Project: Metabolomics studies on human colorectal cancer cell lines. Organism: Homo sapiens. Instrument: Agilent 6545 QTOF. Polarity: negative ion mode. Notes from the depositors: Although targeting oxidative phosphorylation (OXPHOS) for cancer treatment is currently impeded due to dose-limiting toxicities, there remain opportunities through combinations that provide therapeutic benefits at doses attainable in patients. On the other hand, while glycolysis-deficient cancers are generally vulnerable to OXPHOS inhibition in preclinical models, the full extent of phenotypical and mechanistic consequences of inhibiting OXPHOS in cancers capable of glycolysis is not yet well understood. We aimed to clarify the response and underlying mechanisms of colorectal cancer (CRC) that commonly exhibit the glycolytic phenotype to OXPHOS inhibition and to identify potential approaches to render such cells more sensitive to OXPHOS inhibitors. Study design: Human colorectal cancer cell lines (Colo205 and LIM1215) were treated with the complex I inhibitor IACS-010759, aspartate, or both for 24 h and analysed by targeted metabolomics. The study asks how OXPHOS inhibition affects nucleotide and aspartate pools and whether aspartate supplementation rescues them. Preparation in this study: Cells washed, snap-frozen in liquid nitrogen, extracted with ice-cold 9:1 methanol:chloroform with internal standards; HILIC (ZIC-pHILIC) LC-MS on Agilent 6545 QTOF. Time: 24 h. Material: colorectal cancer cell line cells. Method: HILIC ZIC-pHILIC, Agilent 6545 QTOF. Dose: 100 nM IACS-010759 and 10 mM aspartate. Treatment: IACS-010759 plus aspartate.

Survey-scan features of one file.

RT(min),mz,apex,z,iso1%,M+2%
3.23,475.311,2.8e3,-,-,-
3.24,855.500,8.7e3,-,-,-
3.24,713.499,6.2e3,-,-,-
3.24,712.484,6.2e3,2,63,-
3.24,685.489,3.1e3,-,-,-
3.24,799.545,2.3e3,-,-,-
3.24,535.305,2.3e3,-,-,-
3.24,705.490,2.1e3,-,-,-
3.24,646.449,2.0e3,-,-,-
3.25,673.483,8.5e3,1,44,-
3.25,809.513,7.0e3,-,-,-
3.25,855.529,5.7e3,-,-,-
3.25,878.600,5.4e3,-,-,-
3.25,901.577,4.9e3,-,-,-
3.25,490.280,3.6e3,-,-,-
3.25,711.473,2.8e3,-,-,-
3.25,707.495,2.3e3,-,-,-
3.26,800.554,7.0e3,-,-,-
3.26,832.505,4.8e3,-,-,-
3.26,877.571,4.8e3,-,-,-
3.26,719.486,4.1e3,-,-,-
3.26,784.512,4.1e3,-,-,-
3.26,851.575,3.9e3,-,-,-
3.26,771.512,3.6e3,-,-,-
3.26,759.508,2.8e3,-,-,-
3.26,937.576,2.7e3,-,-,-
3.26,904.631,2.6e3,-,-,-
3.26,657.427,2.4e3,-,-,-
3.26,711.504,2.4e3,-,-,-
3.27,831.498,4.6e3,-,-,-
3.27,1191.766,4.5e3,1,87,42
3.27,494.993,4.0e3,-,-,-
3.27,922.614,3.2e3,1,72,58
3.27,1175.770,2.7e3,1,77,-
3.27,706.485,2.6e3,-,-,-
3.27,908.633,2.3e3,-,-,-
3.28,880.600,4.6e3,-,-,-
3.28,879.588,3.6e3,-,-,-
3.28,672.611,3.5e3,-,-,-
3.28,665.623,2.3e3,-,-,-
